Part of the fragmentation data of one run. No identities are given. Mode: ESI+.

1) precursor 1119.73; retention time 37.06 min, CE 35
(631.45, 18)
(688.78, 57)
(703.48, 23)
(795.53, 69)
(796.34, 100)
(807.40, 31)
(810.92, 78)
(881.67, 47)
(1058.09, 73)
(1091.16, 39)

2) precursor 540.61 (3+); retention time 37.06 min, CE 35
(249.21, 42)
(277.31, 19)
(300.27, 22)
(327.15, 32)
(331.03, 35)
(356.98, 21)
(370.85, 20)
(377.06, 18)
(393.39, 26)
(399.41, 40)
(408.50, 27)
(441.10, 27)
(464.70, 19)
(481.05, 100)
(523.32, 27)
(526.23, 33)
(532.40, 37)
(736.38, 24)

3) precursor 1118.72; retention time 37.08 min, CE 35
(458.18, 28)
(578.28, 8)
(615.04, 37)
(664.30, 6)
(699.31, 27)
(779.26, 100)
(989.29, 38)
(1085.89, 94)
(1087.08, 42)
(1103.55, 22)

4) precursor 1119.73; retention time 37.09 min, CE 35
(385.33, 32)
(602.42, 20)
(682.05, 40)
(683.15, 34)
(759.44, 13)
(810.64, 54)
(859.89, 35)
(907.84, 49)
(933.21, 53)
(939.27, 100)
(957.26, 11)
(962.56, 32)
(971.12, 26)
(1091.70, 40)

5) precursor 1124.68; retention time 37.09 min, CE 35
(994.60, 8)
(995.64, 6)
(1065.76, 100)
(1066.68, 95)
(1105.64, 18)
(1106.62, 26)

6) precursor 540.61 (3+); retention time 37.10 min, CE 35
(252.87, 21)
(290.51, 58)
(327.27, 47)
(344.88, 19)
(359.40, 19)
(389.40, 31)
(396.73, 19)
(427.15, 34)
(481.19, 53)
(492.26, 20)
(499.41, 24)
(512.42, 19)
(513.04, 43)
(517.91, 51)
(522.29, 100)
(736.42, 75)
(737.03, 41)
(801.23, 24)

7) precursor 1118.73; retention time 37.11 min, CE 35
(746.10, 59)
(776.40, 22)
(919.40, 81)
(962.46, 100)

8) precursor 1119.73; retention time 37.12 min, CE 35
(654.48, 45)
(738.08, 25)
(794.30, 37)
(806.71, 26)
(809.62, 6)
(817.82, 38)
(821.42, 23)
(837.37, 10)
(906.58, 44)
(911.44, 18)
(915.47, 28)
(957.30, 11)
(972.64, 23)
(1075.56, 29)
(1087.82, 73)
(1091.34, 100)
(1101.81, 39)

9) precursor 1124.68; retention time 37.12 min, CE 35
(994.61, 9)
(995.58, 7)
(1038.63, 4)
(1065.70, 100)
(1066.64, 100)
(1095.65, 4)
(1105.67, 25)
(1106.64, 25)

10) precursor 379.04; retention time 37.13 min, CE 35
(310.05, 41)
(310.96, 100)

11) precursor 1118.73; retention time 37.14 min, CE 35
(457.61, 38)
(520.24, 8)
(654.66, 100)
(775.54, 19)
(779.61, 44)
(906.29, 8)
(924.68, 68)
(1060.31, 61)
(1075.02, 21)
(1090.69, 39)

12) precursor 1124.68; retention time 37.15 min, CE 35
(995.56, 7)
(1065.65, 46)
(1066.63, 100)
(1105.73, 12)
(1106.65, 21)

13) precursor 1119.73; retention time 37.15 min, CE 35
(836.96, 77)
(906.19, 32)
(990.60, 33)
(1060.74, 100)
(1061.76, 70)
(1102.86, 62)
(1107.83, 38)

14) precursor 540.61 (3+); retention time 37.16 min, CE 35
(176.85, 58)
(207.05, 20)
(226.22, 19)
(301.57, 35)
(327.21, 63)
(369.19, 35)
(377.38, 48)
(378.01, 45)
(379.26, 42)
(386.44, 62)
(415.43, 19)
(458.79, 58)
(482.31, 30)
(503.23, 33)
(513.17, 29)
(522.50, 100)
(736.57, 60)
(808.36, 22)

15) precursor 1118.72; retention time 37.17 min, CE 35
(502.50, 50)
(604.07, 55)
(665.77, 53)
(794.22, 100)
(797.52, 41)
(836.11, 70)
(908.63, 40)
(920.79, 82)
(956.64, 34)
(1090.55, 12)

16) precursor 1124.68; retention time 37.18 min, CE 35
(994.65, 5)
(995.66, 6)
(1065.71, 66)
(1066.63, 100)
(1096.75, 4)
(1105.68, 15)
(1106.65, 25)

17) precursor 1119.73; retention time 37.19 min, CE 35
(399.12, 17)
(528.28, 45)
(611.64, 56)
(669.83, 56)
(741.37, 89)
(753.06, 100)
(796.30, 47)
(828.46, 17)
(863.09, 27)
(957.21, 62)
(962.94, 39)
(1089.68, 97)

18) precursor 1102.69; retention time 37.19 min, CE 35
(339.20, 9)
(485.26, 24)
(486.24, 22)
(607.36, 9)
(608.28, 5)
(647.28, 35)
(648.40, 23)
(665.25, 100)
(666.32, 62)
(891.40, 7)
(892.35, 12)
(970.51, 7)
(971.45, 6)
(989.51, 6)
(1043.39, 12)
(1044.46, 17)
(1083.57, 16)
(1084.50, 33)

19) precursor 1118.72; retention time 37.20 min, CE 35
(650.59, 27)
(681.16, 20)
(946.40, 51)
(956.41, 85)
(971.25, 57)
(1086.60, 100)
(1089.90, 22)
(1091.42, 46)
(1100.30, 55)

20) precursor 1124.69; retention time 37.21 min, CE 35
(994.64, 7)
(995.62, 7)
(1038.61, 5)
(1065.70, 94)
(1066.65, 100)
(1105.69, 20)
(1106.67, 25)

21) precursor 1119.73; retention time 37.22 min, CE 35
(457.26, 34)
(586.21, 17)
(633.07, 78)
(795.99, 20)
(891.44, 46)
(910.22, 100)
(946.04, 18)
(962.82, 23)
(1007.33, 50)
(1034.96, 31)
(1037.18, 36)
(1061.20, 35)
(1083.48, 98)
(1092.08, 56)
(1101.38, 55)

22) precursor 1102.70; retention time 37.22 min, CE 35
(339.20, 8)
(485.33, 31)
(486.27, 19)
(487.34, 6)
(504.20, 5)
(607.18, 6)
(608.27, 8)
(647.32, 29)
(648.39, 22)
(665.26, 100)
(666.29, 82)
(891.38, 6)
(892.43, 12)
(893.42, 7)
(1043.43, 7)
(1044.33, 20)
(1083.75, 22)
(1084.73, 35)

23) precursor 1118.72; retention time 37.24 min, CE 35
(485.61, 54)
(650.11, 10)
(794.96, 44)
(840.43, 28)
(913.09, 18)
(956.32, 48)
(989.41, 68)
(1075.71, 79)
(1091.84, 22)
(1100.29, 38)
(1103.42, 100)

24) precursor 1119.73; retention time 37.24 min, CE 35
(396.48, 38)
(473.19, 15)
(648.28, 100)
(654.56, 57)
(676.05, 44)
(762.56, 17)
(807.06, 38)
(859.34, 79)
(860.49, 12)
(922.66, 50)
(957.49, 85)
(1009.80, 36)
(1091.78, 9)

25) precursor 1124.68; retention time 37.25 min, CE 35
(994.63, 7)
(995.62, 8)
(1065.69, 100)
(1066.67, 94)
(1105.66, 22)
(1106.67, 23)

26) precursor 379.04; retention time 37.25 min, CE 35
(310.03, 33)
(311.01, 100)

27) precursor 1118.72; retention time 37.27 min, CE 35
(421.31, 100)
(958.64, 54)
(963.18, 79)
(1054.51, 72)
(1090.73, 60)

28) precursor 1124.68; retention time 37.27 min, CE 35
(994.58, 7)
(995.57, 7)
(1065.67, 87)
(1066.65, 100)
(1105.63, 17)
(1106.62, 26)

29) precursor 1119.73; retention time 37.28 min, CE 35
(481.89, 59)
(625.37, 13)
(669.22, 46)
(782.48, 15)
(811.06, 100)
(819.27, 14)
(828.57, 48)
(1009.09, 30)
(1031.89, 95)
(1061.59, 44)
(1091.43, 56)

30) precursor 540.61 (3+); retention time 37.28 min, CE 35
(264.19, 77)
(283.21, 41)
(284.13, 51)
(315.74, 37)
(327.64, 37)
(389.46, 86)
(477.09, 45)
(483.87, 100)
(496.94, 74)
(511.34, 70)
(513.41, 52)
(522.81, 38)
(523.46, 59)
(525.39, 34)
(528.21, 73)
(538.68, 54)
(746.06, 70)
(992.13, 67)

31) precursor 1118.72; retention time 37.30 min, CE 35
(553.48, 22)
(779.35, 53)
(794.07, 38)
(956.60, 56)
(989.54, 35)
(1082.40, 41)
(1101.06, 100)

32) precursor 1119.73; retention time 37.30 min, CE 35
(340.69, 22)
(601.30, 51)
(811.01, 77)
(863.25, 30)
(902.45, 74)
(910.43, 57)
(914.50, 99)
(928.76, 27)
(957.08, 93)
(962.28, 51)
(988.82, 58)
(990.59, 42)
(1007.01, 24)
(1061.74, 100)
(1077.89, 58)
(1089.31, 26)
(1099.68, 20)
(1101.60, 48)

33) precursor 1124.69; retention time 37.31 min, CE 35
(994.55, 7)
(995.63, 6)
(1037.75, 4)
(1065.69, 100)
(1066.65, 95)
(1095.66, 4)
(1105.68, 22)
(1106.64, 24)

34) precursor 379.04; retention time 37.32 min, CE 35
(310.05, 35)
(310.96, 100)

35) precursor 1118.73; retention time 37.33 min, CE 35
(373.40, 25)
(632.02, 80)
(783.47, 100)
(788.47, 78)
(1091.96, 60)
(1100.79, 75)

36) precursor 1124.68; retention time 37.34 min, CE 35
(994.60, 8)
(995.60, 7)
(1037.70, 4)
(1065.60, 100)
(1066.62, 89)
(1095.60, 4)
(1105.66, 24)
(1106.73, 23)

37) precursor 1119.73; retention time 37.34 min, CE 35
(537.97, 95)
(638.42, 100)
(683.40, 23)
(732.73, 16)
(749.02, 38)
(777.27, 36)
(799.82, 84)
(860.30, 51)
(980.40, 82)
(1008.98, 26)
(1059.87, 61)

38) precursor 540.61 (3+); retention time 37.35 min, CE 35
(172.91, 34)
(202.12, 46)
(342.27, 50)
(361.31, 45)
(373.63, 97)
(419.16, 33)
(431.82, 62)
(481.42, 48)
(494.87, 31)
(497.20, 68)
(509.13, 42)
(512.05, 45)
(522.46, 38)
(523.53, 100)
(531.77, 84)
(540.53, 56)
(736.23, 33)
(812.49, 41)

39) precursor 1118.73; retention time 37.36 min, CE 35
(486.40, 27)
(537.51, 44)
(666.48, 15)
(795.85, 79)
(852.57, 64)
(1002.33, 100)
(1082.65, 82)
(1100.92, 11)

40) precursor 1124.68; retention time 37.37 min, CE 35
(994.61, 8)
(995.67, 7)
(1038.68, 5)
(1065.66, 100)
(1066.64, 98)
(1105.70, 21)
(1106.62, 25)

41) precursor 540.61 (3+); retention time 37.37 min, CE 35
(327.32, 22)
(338.30, 26)
(349.40, 12)
(355.22, 16)
(358.29, 22)
(366.28, 13)
(370.31, 12)
(376.37, 19)
(401.75, 26)
(431.14, 32)
(442.22, 15)
(495.17, 11)
(511.96, 41)
(522.76, 100)
(523.53, 39)
(526.41, 33)
(543.69, 36)
(571.28, 14)

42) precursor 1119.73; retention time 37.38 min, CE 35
(406.32, 13)
(558.43, 20)
(633.30, 41)
(654.63, 17)
(667.00, 17)
(762.37, 54)
(794.64, 26)
(796.42, 29)
(962.46, 19)
(1021.64, 19)
(1031.53, 10)
(1061.66, 38)
(1091.81, 54)
(1101.29, 100)

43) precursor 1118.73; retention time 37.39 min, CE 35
(704.04, 37)
(820.39, 25)
(834.64, 20)
(891.04, 91)
(1008.65, 25)
(1012.82, 100)
(1026.33, 26)

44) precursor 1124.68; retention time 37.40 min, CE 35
(994.57, 7)
(995.62, 6)
(1037.76, 5)
(1038.65, 4)
(1065.70, 100)
(1066.65, 94)
(1105.69, 22)
(1106.66, 26)

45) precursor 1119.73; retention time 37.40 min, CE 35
(682.78, 28)
(706.44, 29)
(737.59, 24)
(763.58, 40)
(781.26, 56)
(836.76, 55)
(851.49, 100)
(1091.84, 87)

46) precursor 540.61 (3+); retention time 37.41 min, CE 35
(193.08, 26)
(225.20, 29)
(244.41, 19)
(271.14, 31)
(274.25, 16)
(298.35, 22)
(300.09, 52)
(357.27, 34)
(406.35, 18)
(418.47, 18)
(427.61, 100)
(439.21, 22)
(460.85, 14)
(497.56, 15)
(522.27, 97)
(523.11, 19)
(784.79, 19)
(994.38, 33)

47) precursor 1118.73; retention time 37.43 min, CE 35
(892.62, 100)
(1008.67, 49)
(1100.42, 39)

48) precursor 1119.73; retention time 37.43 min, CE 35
(397.39, 60)
(717.82, 62)
(777.44, 100)
(791.74, 26)
(819.29, 28)
(833.06, 31)
(931.49, 18)
(957.37, 41)
(990.45, 38)
(1009.72, 42)
(1059.55, 33)
(1075.43, 26)
(1102.21, 12)

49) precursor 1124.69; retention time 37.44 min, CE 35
(994.53, 6)
(995.57, 7)
(1065.66, 83)
(1066.65, 100)
(1105.72, 19)
(1106.64, 26)

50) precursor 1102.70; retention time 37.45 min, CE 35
(339.16, 10)
(391.11, 6)
(485.30, 20)
(486.19, 22)
(607.28, 11)
(608.52, 6)
(647.36, 31)
(648.39, 23)
(665.24, 100)
(666.29, 67)
(892.41, 11)
(893.35, 6)
(970.53, 9)
(971.57, 9)
(1043.58, 9)
(1044.55, 17)
(1083.51, 12)
(1084.67, 43)

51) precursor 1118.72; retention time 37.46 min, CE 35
(636.79, 31)
(673.34, 83)
(877.22, 100)
(931.24, 100)
(1061.46, 96)
(1091.63, 84)

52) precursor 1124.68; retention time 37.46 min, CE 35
(994.60, 7)
(995.62, 6)
(1065.69, 100)
(1066.64, 84)
(1105.70, 21)
(1106.67, 22)

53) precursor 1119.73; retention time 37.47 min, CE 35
(661.18, 11)
(664.47, 55)
(668.83, 15)
(682.17, 22)
(748.71, 25)
(760.15, 30)
(841.17, 76)
(877.43, 97)
(910.69, 15)
(916.79, 16)
(956.38, 100)
(1061.57, 22)
(1092.57, 16)
(1101.30, 90)

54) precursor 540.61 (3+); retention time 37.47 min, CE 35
(165.08, 12)
(221.08, 23)
(266.53, 49)
(336.10, 56)
(337.29, 15)
(355.05, 13)
(362.98, 23)
(402.69, 100)
(411.61, 19)
(450.43, 39)
(466.28, 57)
(478.15, 28)
(481.22, 50)
(497.31, 17)
(522.51, 71)
(529.81, 90)
(532.28, 18)
(687.84, 60)

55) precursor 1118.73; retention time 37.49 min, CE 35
(312.15, 26)
(747.66, 14)
(840.09, 47)
(1074.07, 30)
(1075.04, 53)
(1086.22, 100)
(1089.89, 67)

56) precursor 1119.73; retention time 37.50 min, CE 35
(484.80, 58)
(573.26, 29)
(656.35, 28)
(686.66, 54)
(709.36, 25)
(749.58, 45)
(777.37, 61)
(822.41, 92)
(831.39, 63)
(881.55, 27)
(957.61, 22)
(962.68, 25)
(987.61, 75)
(990.61, 32)
(1004.39, 24)
(1008.52, 37)
(1075.90, 40)
(1101.55, 100)

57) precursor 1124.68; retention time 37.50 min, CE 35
(994.59, 8)
(995.72, 6)
(1038.71, 4)
(1065.70, 100)
(1066.64, 84)
(1105.69, 24)
(1106.68, 22)

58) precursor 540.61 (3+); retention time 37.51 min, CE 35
(183.98, 26)
(287.19, 11)
(327.01, 21)
(340.63, 15)
(377.28, 13)
(384.23, 12)
(394.36, 22)
(438.47, 25)
(445.93, 29)
(465.23, 12)
(481.02, 15)
(482.35, 12)
(485.59, 85)
(487.46, 13)
(505.41, 31)
(522.48, 100)
(523.28, 18)
(679.72, 15)

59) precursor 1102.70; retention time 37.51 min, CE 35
(391.31, 6)
(485.33, 22)
(486.28, 13)
(504.31, 6)
(607.29, 12)
(608.29, 6)
(647.24, 33)
(648.38, 15)
(665.25, 100)
(666.27, 48)
(891.52, 9)
(892.40, 8)
(970.42, 5)
(971.44, 5)
(1043.46, 11)
(1044.43, 19)
(1083.53, 19)
(1084.61, 38)

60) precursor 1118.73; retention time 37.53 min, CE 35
(664.22, 29)
(793.08, 46)
(834.51, 76)
(877.89, 100)
(954.10, 53)
(956.39, 55)
(1014.64, 49)
(1091.46, 34)
(1100.10, 77)

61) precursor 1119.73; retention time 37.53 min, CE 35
(353.99, 37)
(654.63, 45)
(689.69, 43)
(777.20, 94)
(795.60, 31)
(891.27, 27)
(912.45, 18)
(939.32, 23)
(1009.58, 45)
(1076.06, 100)
(1078.07, 51)
(1091.81, 71)

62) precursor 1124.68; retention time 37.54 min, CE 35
(994.60, 5)
(995.64, 7)
(1065.69, 67)
(1066.65, 100)
(1105.66, 14)
(1106.67, 24)

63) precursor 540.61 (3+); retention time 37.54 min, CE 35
(238.48, 29)
(326.94, 23)
(352.94, 26)
(381.19, 25)
(413.05, 41)
(428.14, 45)
(455.10, 31)
(481.27, 74)
(499.23, 26)
(509.55, 32)
(511.07, 100)
(512.21, 67)
(522.44, 31)
(526.21, 24)
(537.08, 45)
(555.44, 42)
(736.34, 32)
(886.10, 85)

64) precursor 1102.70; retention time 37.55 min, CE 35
(339.27, 6)
(485.29, 22)
(486.26, 12)
(607.28, 8)
(647.27, 29)
(648.37, 10)
(665.31, 100)
(666.25, 26)
(891.29, 4)
(892.30, 8)
(970.59, 6)
(988.34, 6)
(1043.43, 16)
(1044.50, 9)
(1083.62, 22)
(1084.67, 20)

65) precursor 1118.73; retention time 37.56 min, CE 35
(485.27, 100)
(623.34, 27)
(776.56, 11)
(795.29, 74)
(910.44, 44)
(938.21, 34)
(1074.51, 32)
(1100.42, 34)

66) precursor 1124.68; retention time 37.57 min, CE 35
(994.60, 9)
(995.73, 6)
(1065.67, 100)
(1066.66, 80)
(1105.64, 25)
(1106.64, 21)

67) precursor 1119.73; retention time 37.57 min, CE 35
(640.18, 22)
(695.23, 38)
(715.73, 10)
(729.61, 15)
(777.52, 8)
(795.90, 8)
(807.34, 15)
(814.50, 100)
(837.72, 15)
(838.85, 15)
(930.53, 22)
(1083.42, 43)
(1092.00, 13)
(1101.51, 21)

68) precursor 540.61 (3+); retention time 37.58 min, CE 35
(165.34, 22)
(271.33, 30)
(282.88, 7)
(303.20, 12)
(311.91, 15)
(326.80, 10)
(437.46, 7)
(458.26, 11)
(461.66, 25)
(481.28, 18)
(496.64, 41)
(497.68, 86)
(522.47, 18)
(736.36, 100)

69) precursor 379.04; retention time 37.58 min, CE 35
(310.08, 46)
(310.96, 100)

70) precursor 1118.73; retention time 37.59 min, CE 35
(505.68, 35)
(647.15, 12)
(689.51, 36)
(742.38, 19)
(756.64, 16)
(829.31, 82)
(918.39, 43)
(962.55, 100)
(989.55, 26)
(1008.34, 36)
(1074.66, 35)

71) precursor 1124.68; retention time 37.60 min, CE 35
(994.58, 6)
(995.61, 7)
(1038.66, 5)
(1065.63, 80)
(1066.63, 100)
(1105.70, 16)
(1106.67, 24)

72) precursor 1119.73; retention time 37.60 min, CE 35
(514.70, 23)
(602.44, 24)
(638.30, 23)
(679.34, 19)
(683.81, 26)
(721.20, 48)
(796.20, 100)
(927.75, 68)
(937.57, 26)
(957.23, 43)
(1007.50, 27)
(1061.54, 29)
(1091.72, 73)
(1101.46, 18)

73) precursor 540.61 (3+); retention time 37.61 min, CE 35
(190.93, 40)
(268.22, 44)
(310.08, 30)
(341.10, 25)
(361.22, 39)
(431.37, 35)
(437.32, 24)
(460.57, 24)
(491.38, 100)
(495.11, 41)
(504.87, 46)
(512.53, 16)
(522.36, 36)
(523.00, 18)
(735.50, 15)
(736.51, 32)
(772.03, 43)
(808.53, 55)

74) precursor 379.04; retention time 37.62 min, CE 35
(310.14, 43)
(311.03, 100)

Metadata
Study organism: Brassica oleracea var. capitata
Acquired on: LTQ-FT (Thermo Fisher Scientific)
Sample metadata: tissue: leaf; cultivar: YR Seisyun; organism: Brassica oleracea var. capitata; treatment: 6t compost
Project: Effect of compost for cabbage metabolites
